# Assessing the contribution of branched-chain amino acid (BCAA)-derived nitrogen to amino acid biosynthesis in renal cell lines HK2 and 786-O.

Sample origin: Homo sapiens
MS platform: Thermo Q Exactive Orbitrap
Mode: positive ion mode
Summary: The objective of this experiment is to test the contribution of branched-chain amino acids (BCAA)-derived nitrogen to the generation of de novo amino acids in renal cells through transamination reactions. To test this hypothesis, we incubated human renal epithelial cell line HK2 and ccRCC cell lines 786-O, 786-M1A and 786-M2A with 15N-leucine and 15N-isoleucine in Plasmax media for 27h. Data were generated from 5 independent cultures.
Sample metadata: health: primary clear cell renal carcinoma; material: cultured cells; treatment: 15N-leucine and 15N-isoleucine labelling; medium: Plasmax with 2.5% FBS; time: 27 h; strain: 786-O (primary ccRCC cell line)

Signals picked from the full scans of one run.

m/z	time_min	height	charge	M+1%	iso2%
257.148	1.75	2.9e5	-	-	-
177.111	1.75	2.7e5	-	-	-
341.179	1.75	2.6e5	-	-	-
228.122	1.75	2.6e5	-	-	-
254.122	1.75	2.6e5	-	-	-
188.127	1.75	2.3e5	-	-	-
310.148	1.75	2.2e5	-	-	-
142.122	1.75	1.9e5	-	-	-
163.096	1.75	1.9e5	-	-	-
103.039	1.75	1.3e5	-	-	-
109.058	1.77	1.0e6	-	-	-
167.086	1.77	6.4e5	-	-	-
205.063	1.77	6.1e5	-	-	-
229.060	1.77	4.6e5	-	-	-
196.096	1.77	3.1e5	-	-	-
225.133	1.77	3.1e5	-	-	-
174.112	1.77	2.5e5	-	-	-
122.090	1.77	2.5e5	-	-	-
212.148	1.77	2.4e5	-	-	-
304.211	1.77	2.3e5	-	-	-
202.179	1.77	2.0e5	-	-	-
128.106	1.77	1.9e5	-	-	-
186.112	1.77	1.9e5	-	-	-
198.112	1.77	1.7e5	-	-	-
194.117	1.79	6.0e5	-	-	-
172.096	1.79	4.2e5	-	-	-
158.081	1.79	3.2e5	-	-	-
355.062	1.79	2.3e5	-	-	-
100.080	1.79	1.5e5	-	-	-
151.096	1.81	7.4e5	-	-	-
271.073	1.81	6.5e5	-	-	-
398.340	1.81	4.6e5	-	-	-
125.070	1.81	3.5e5	-	-	-
214.098	1.81	3.5e5	-	-	-
386.376	1.81	3.0e5	-	-	-
220.082	1.81	2.8e5	-	-	-
244.153	1.81	2.7e5	-	-	-
176.037	1.81	2.7e5	-	-	-
346.030	1.81	2.5e5	-	-	-
125.107	1.81	2.3e5	-	-	-
106.086	1.81	2.1e5	-	-	-
128.070	1.81	2.0e5	-	-	-
332.199	1.81	1.7e5	-	-	-
368.338	1.81	1.4e5	-	-	-
146.026	1.83	8.9e5	-	-	-
184.096	1.83	5.9e5	-	-	-
324.090	1.83	5.2e5	-	-	-
258.073	1.83	4.5e5	-	-	-
221.115	1.83	3.7e5	-	-	-
212.105	1.83	3.1e5	-	-	-
213.093	1.83	2.9e5	-	-	-
461.209	1.83	2.4e5	-	-	-
305.123	1.83	2.3e5	-	-	-
232.040	1.83	2.3e5	-	-	-
168.122	1.83	2.3e5	-	-	-
254.157	1.83	1.9e5	-	-	-
91.054	1.83	1.2e5	-	-	-
245.149	1.83	1.1e5	-	-	-
147.080	1.83	1.1e5	-	-	-
252.048	1.83	1.0e5	-	-	-
308.090	1.83	9.7e4	-	-	-
235.074	1.83	8.5e4	-	-	-
453.186	1.86	5.0e5	-	-	-
244.117	1.86	2.3e5	-	-	-
320.242	1.86	2.1e5	-	-	-
142.086	1.86	1.8e5	-	-	-
429.238	1.86	1.8e5	-	-	-
323.094	1.86	1.7e5	-	-	-
139.050	1.86	1.6e5	-	-	-
189.123	1.86	1.4e5	-	-	-
346.072	1.86	1.2e5	-	-	-
168.068	1.86	8.4e4	-	-	-
191.110	1.88	9.0e5	-	-	-
435.212	1.88	6.7e5	-	-	-
129.138	1.88	2.9e5	-	-	-
123.040	1.88	2.6e5	-	-	-
164.066	1.88	2.6e5	-	-	-
146.081	1.88	2.2e5	-	-	-
116.070	1.88	2.0e5	-	-	-
125.090	1.88	1.6e5	-	-	-
122.081	1.88	1.3e5	-	-	-
156.080	1.88	1.0e5	-	-	-
131.117	1.88	8.9e4	-	-	-
157.169	1.90	8.1e5	-	-	-
98.984	1.90	6.3e5	-	-	-
193.094	1.90	5.6e5	-	-	-
245.094	1.90	3.8e5	-	-	-
367.334	1.90	3.6e5	-	-	-
315.158	1.90	2.8e5	-	-	-
309.202	1.90	2.1e5	-	-	-
443.321	1.90	1.6e5	-	-	-
182.102	1.90	1.6e5	-	-	-
274.164	1.90	1.6e5	-	-	-
151.111	1.90	1.4e5	-	-	-
345.085	1.90	1.3e5	-	-	-
462.145	1.90	1.3e5	-	-	-
145.097	1.90	1.3e5	-	-	-
508.321	1.90	1.2e5	-	-	-
138.091	1.90	8.6e4	-	-	-
215.163	1.90	8.5e4	-	-	-
630.326	1.90	8.4e4	-	-	-
86.060	1.92	7.4e5	-	-	-
97.991	1.92	4.7e5	-	-	-
276.179	1.92	1.7e5	-	-	-
187.057	1.92	1.7e5	-	-	-
115.123	1.92	1.5e5	-	-	-
165.075	1.92	1.4e5	-	-	-
306.245	1.92	1.3e5	-	-	-
155.128	1.92	1.2e5	-	-	-
176.091	1.92	1.1e5	-	-	-
155.046	1.92	1.0e5	-	-	-
237.169	1.92	1.0e5	-	-	-
117.091	1.92	1.0e5	-	-	-
389.110	1.92	7.7e4	-	-	-
180.044	1.94	3.7e5	-	-	-
275.102	1.94	3.5e5	-	-	-
212.084	1.94	3.2e5	-	-	-
212.103	1.94	2.4e5	-	-	-
445.163	1.94	2.4e5	-	-	-
88.112	1.94	1.6e5	-	-	-
322.153	1.94	1.4e5	-	-	-
268.892	1.94	1.4e5	-	-	-
188.175	1.94	9.6e4	-	-	-
181.122	1.94	9.4e4	-	-	-
236.072	1.96	5.3e5	-	-	-
344.033	1.96	2.7e5	-	-	-
101.107	1.96	2.0e5	-	-	-
147.162	1.96	1.3e5	-	-	-
88.050	1.96	1.0e5	-	-	-
172.109	1.96	9.7e4	-	-	-
253.154	1.98	7.6e5	-	-	-
218.061	1.98	1.0e5	-	-	-
202.921	2.01	2.1e5	-	-	-
322.270	2.01	1.3e5	-	-	-
232.111	2.01	1.2e5	-	-	-
228.268	2.01	9.7e4	-	-	-
215.125	2.01	8.0e4	-	-	-
250.118	2.01	7.8e4	-	-	-
185.128	2.03	7.6e5	1	12	-
298.273	2.03	4.4e5	1	22	-
273.090	2.03	3.8e5	-	-	-
208.132	2.03	1.7e5	-	-	-
202.085	2.03	1.1e5	-	-	-
212.064	2.03	1.0e5	-	-	-
155.070	2.03	8.6e4	-	-	-
282.278	2.05	5.2e5	-	-	-
219.112	2.05	2.7e5	-	-	-
110.060	2.05	2.3e5	-	-	-
152.106	2.05	1.5e5	-	-	-
148.111	2.05	9.6e4	-	-	-
144.101	2.05	9.1e4	-	-	-
466.327	2.05	8.8e4	-	-	-
212.127	2.05	8.2e4	-	-	-
176.037	2.05	8.1e4	-	-	-
650.393	2.07	9.8e4	-	-	-
122.090	2.07	9.3e4	-	-	-
562.340	2.07	8.4e4	-	-	-
275.135	2.09	1.7e5	-	-	-
283.281	2.11	1.0e5	-	-	-
326.377	2.15	9.1e5	1	22	-
269.052	2.15	1.2e5	-	-	-
335.024	2.15	9.2e4	-	-	-
298.096	2.17	5.8e5	-	-	-
299.092	2.17	1.5e5	-	-	-
253.053	2.17	9.9e4	-	-	-
188.066	2.17	8.7e4	-	-	-
98.984	2.20	6.0e5	-	-	-
181.106	2.20	9.6e4	-	-	-
187.998	2.22	7.6e4	-	-	-
340.881	2.24	7.9e4	-	-	-
219.141	2.26	1.8e5	-	-	-
134.027	2.26	7.6e4	-	-	-
167.092	2.28	9.8e4	-	-	-
250.987	2.32	1.0e5	-	-	-
318.899	2.32	8.0e4	-	-	-
144.927	2.34	1.1e5	-	-	-
168.945	2.36	2.1e5	-	-	-
139.050	2.36	8.3e4	-	-	-
190.957	2.36	7.8e4	-	-	-
130.086	2.38	3.7e5	-	-	-
234.917	2.38	3.6e5	-	-	-
103.955	2.38	2.6e5	-	-	-
274.909	2.38	2.4e5	-	-	-
333.188	2.45	9.3e4	-	-	-
276.195	2.47	6.1e5	-	-	-
310.234	2.47	3.3e5	1	18	-
364.341	2.47	1.5e5	-	-	-
527.432	2.47	9.2e4	-	-	-
254.172	2.47	8.8e4	-	-	-
614.481	2.49	1.2e5	-	-	-
105.953	2.51	1.3e5	-	-	-
272.257	2.53	1.6e5	-	-	-
388.225	2.53	1.4e5	-	-	-
277.198	2.53	1.1e5	-	-	-
408.366	2.55	2.1e5	-	-	-
159.047	2.55	1.4e5	-	-	-
164.136	2.55	7.6e4	-	-	-
313.174	2.57	3.9e5	-	-	-
354.284	2.57	3.1e5	-	-	-
232.190	2.57	2.8e5	-	-	-
468.387	2.57	2.2e5	-	-	-
198.185	2.57	2.2e5	-	-	-
434.338	2.57	1.6e5	-	-	-
244.190	2.57	1.3e5	-	-	-
194.885	2.57	7.7e4	-	-	-
302.304	2.59	6.7e5	1	19	-
262.143	2.59	3.8e5	1	18	-
151.032	2.59	3.0e5	-	-	-
335.156	2.59	2.9e5	-	-	-
240.170	2.59	2.3e5	-	-	-
522.353	2.59	2.1e5	-	-	-
452.393	2.59	2.0e5	-	-	-
446.257	2.59	1.7e5	-	-	-
496.419	2.59	1.6e5	-	-	-
338.265	2.59	1.4e5	-	-	-
270.180	2.59	1.4e5	-	-	-
502.291	2.59	1.3e5	-	-	-
483.407	2.59	1.2e5	-	-	-
439.381	2.59	1.2e5	-	-	-
480.307	2.59	1.1e5	-	-	-
482.322	2.59	1.1e5	-	-	-
408.322	2.59	9.5e4	-	-	-
139.086	2.59	9.3e4	-	-	-
233.095	2.62	7.2e5	-	-	-
202.179	2.62	6.9e5	-	-	-
316.283	2.62	6.9e5	1	20	-
343.294	2.62	6.4e5	-	-	-
280.164	2.62	6.3e5	-	-	-
225.133	2.62	5.5e5	-	-	-
402.232	2.62	5.3e5	-	-	-
282.278	2.62	4.9e5	1	23	-
134.081	2.62	4.6e5	-	-	-
496.338	2.62	4.1e5	-	-	-
96.044	2.62	3.6e5	-	-	-
166.097	2.62	3.4e5	-	-	-
267.144	2.62	3.4e5	-	-	-
260.127	2.62	3.3e5	-	-	-
252.158	2.62	2.8e5	-	-	-
193.133	2.62	2.6e5	-	-	-
416.335	2.62	2.5e5	-	-	-
155.117	2.62	2.4e5	-	-	-
127.086	2.62	2.3e5	-	-	-
183.101	2.62	2.3e5	-	-	-
214.252	2.62	2.2e5	-	-	-
235.117	2.62	2.0e5	-	-	-
466.327	2.62	2.0e5	-	-	-
453.342	2.62	1.9e5	-	-	-
212.127	2.62	1.6e5	-	-	-
198.148	2.62	1.5e5	-	-	-
416.211	2.62	1.4e5	-	-	-
283.164	2.62	1.3e5	-	-	-
227.175	2.62	1.3e5	-	-	-
356.278	2.62	7.7e4	-	-	-
231.123	2.62	7.6e4	-	-	-
358.206	2.64	1.0e6	-	-	-
435.130	2.64	1.0e6	1	16	-
306.180	2.64	9.7e5	-	-	-
229.154	2.64	9.3e5	-	-	-
302.146	2.64	8.5e5	-	-	-
176.037	2.64	7.8e5	-	-	-
318.299	2.64	7.6e5	-	-	-
247.166	2.64	7.6e5	-	-	-
122.096	2.64	6.6e5	-	-	-
242.117	2.64	6.4e5	-	-	-
244.262	2.64	6.3e5	-	-	-
260.184	2.64	6.2e5	-	-	-
275.110	2.64	5.8e5	-	-	-
334.294	2.64	5.8e5	-	-	-
192.068	2.64	5.5e5	-	-	-
125.070	2.64	5.4e5	-	-	-
215.138	2.64	5.1e5	-	-	-
284.133	2.64	4.9e5	-	-	-
228.122	2.64	4.9e5	-	-	-
328.159	2.64	4.9e5	-	-	-
170.117	2.64	4.9e5	-	-	-
116.052	2.64	4.7e5	-	-	-
297.153	2.64	4.6e5	-	-	-
122.090	2.64	4.2e5	-	-	-
256.165	2.64	3.8e5	-	-	-
203.048	2.64	3.8e5	-	-	-
277.094	2.64	3.6e5	-	-	-
170.092	2.64	3.2e5	-	-	-
181.106	2.64	3.1e5	-	-	-
144.065	2.64	3.0e5	-	-	-
198.112	2.64	3.0e5	-	-	-
190.053	2.64	2.8e5	-	-	-
372.185	2.64	2.8e5	-	-	-
297.079	2.64	2.7e5	-	-	-
226.179	2.64	2.6e5	-	-	-
165.113	2.64	2.5e5	-	-	-
226.122	2.64	2.5e5	-	-	-
340.356	2.64	2.4e5	-	-	-
342.201	2.64	2.4e5	-	-	-
286.309	2.64	2.3e5	-	-	-
225.123	2.64	2.3e5	-	-	-
267.106	2.64	2.1e5	-	-	-
188.127	2.64	2.0e5	-	-	-
180.101	2.64	2.0e5	-	-	-
237.122	2.64	1.9e5	-	-	-
257.098	2.64	1.9e5	-	-	-
399.211	2.64	1.8e5	-	-	-
154.086	2.64	1.8e5	-	-	-
156.101	2.64	1.7e5	-	-	-
460.237	2.64	1.7e5	-	-	-
139.091	2.64	1.5e5	-	-	-
272.294	2.64	1.5e5	-	-	-
268.153	2.64	1.5e5	-	-	-
86.096	2.64	1.4e5	-	-	-
200.127	2.64	1.4e5	-	-	-
324.142	2.64	1.2e5	-	-	-
383.216	2.64	1.2e5	-	-	-
213.072	2.66	8.7e5	-	-	-
167.092	2.66	6.8e5	-	-	-
231.083	2.66	6.0e5	-	-	-
226.128	2.66	5.0e5	-	-	-
231.072	2.66	4.3e5	-	-	-
304.211	2.66	3.9e5	-	-	-
248.104	2.66	3.7e5	-	-	-
139.050	2.66	3.6e5	-	-	-
163.096	2.66	3.4e5	-	-	-
196.063	2.66	3.4e5	-	-	-
240.107	2.66	3.2e5	-	-	-
245.062	2.66	3.0e5	-	-	-
191.091	2.66	3.0e5	-	-	-
188.066	2.66	3.0e5	-	-	-
100.080	2.66	2.8e5	-	-	-
121.039	2.66	2.8e5	-	-	-
147.076	2.66	2.6e5	-	-	-
217.154	2.66	2.5e5	-	-	-
186.094	2.66	2.4e5	-	-	-
258.169	2.66	2.3e5	-	-	-
100.021	2.66	2.2e5	-	-	-
116.070	2.66	2.1e5	-	-	-
273.094	2.66	2.1e5	-	-	-
372.346	2.66	1.9e5	-	-	-
140.070	2.66	1.8e5	-	-	-
259.103	2.66	1.7e5	-	-	-
143.081	2.66	1.4e5	-	-	-
144.138	2.66	1.4e5	-	-	-
223.080	2.66	1.3e5	-	-	-
214.081	2.66	1.3e5	-	-	-
193.094	2.66	1.3e5	-	-	-
208.117	2.66	1.2e5	-	-	-
230.139	2.66	1.2e5	-	-	-
231.169	2.66	1.1e5	-	-	-
272.184	2.66	1.1e5	-	-	-
344.314	2.66	1.0e5	-	-	-
216.122	2.66	1.0e5	-	-	-
86.060	2.68	5.2e5	-	-	-
172.096	2.68	4.2e5	-	-	-
203.138	2.68	3.0e5	-	-	-
168.065	2.68	2.6e5	-	-	-
150.054	2.68	1.8e5	-	-	-
250.092	2.68	1.6e5	-	-	-
440.147	2.68	1.5e5	-	-	-
188.091	2.68	1.3e5	-	-	-
261.158	2.68	1.2e5	-	-	-
380.254	2.68	1.2e5	-	-	-
128.143	2.68	1.1e5	-	-	-
153.102	2.68	1.0e5	-	-	-
129.077	2.68	8.1e4	-	-	-
216.066	2.70	5.8e5	-	-	-
250.050	2.70	3.3e5	-	-	-
269.052	2.70	3.0e5	-	-	-
128.070	2.70	1.8e5	-	-	-
733.401	2.70	1.3e5	-	-	-
187.096	2.70	8.4e4	-	-	-
98.984	2.72	5.2e5	-	-	-
173.091	2.72	8.7e4	-	-	-
227.102	2.74	1.3e5	-	-	-
212.084	2.74	1.2e5	-	-	-
210.169	2.74	9.0e4	-	-	-
109.076	2.74	7.8e4	-	-	-
244.153	2.76	7.6e5	1	16	-
90.054	2.76	1.4e5	-	-	-
252.108	2.76	9.4e4	-	-	-
220.152	2.78	4.5e5	-	-	-
220.094	2.78	1.5e5	-	-	-
414.268	2.78	8.0e4	-	-	-
150.112	2.81	5.1e5	-	-	-
105.953	2.81	1.3e5	-	-	-
275.102	2.81	1.1e5	-	-	-
212.104	2.81	1.0e5	-	-	-
98.984	2.83	6.2e5	-	-	-
159.062	2.83	1.7e5	-	-	-
220.108	2.85	8.8e5	-	-	-
108.080	2.85	2.2e5	-	-	-
323.180	2.85	2.0e5	-	-	-
242.088	2.85	1.7e5	-	-	-
241.202	2.85	1.5e5	-	-	-
174.112	2.85	1.2e5	-	-	-
220.090	2.85	1.2e5	-	-	-
164.091	2.85	1.1e5	-	-	-
153.090	2.85	8.8e4	-	-	-
245.117	2.85	8.3e4	-	-	-
260.071	2.85	8.3e4	-	-	-
254.172	2.85	8.2e4	-	-	-
267.170	2.85	7.8e4	-	-	-
324.090	2.87	9.2e5	-	-	-
134.026	2.87	8.7e5	-	-	-
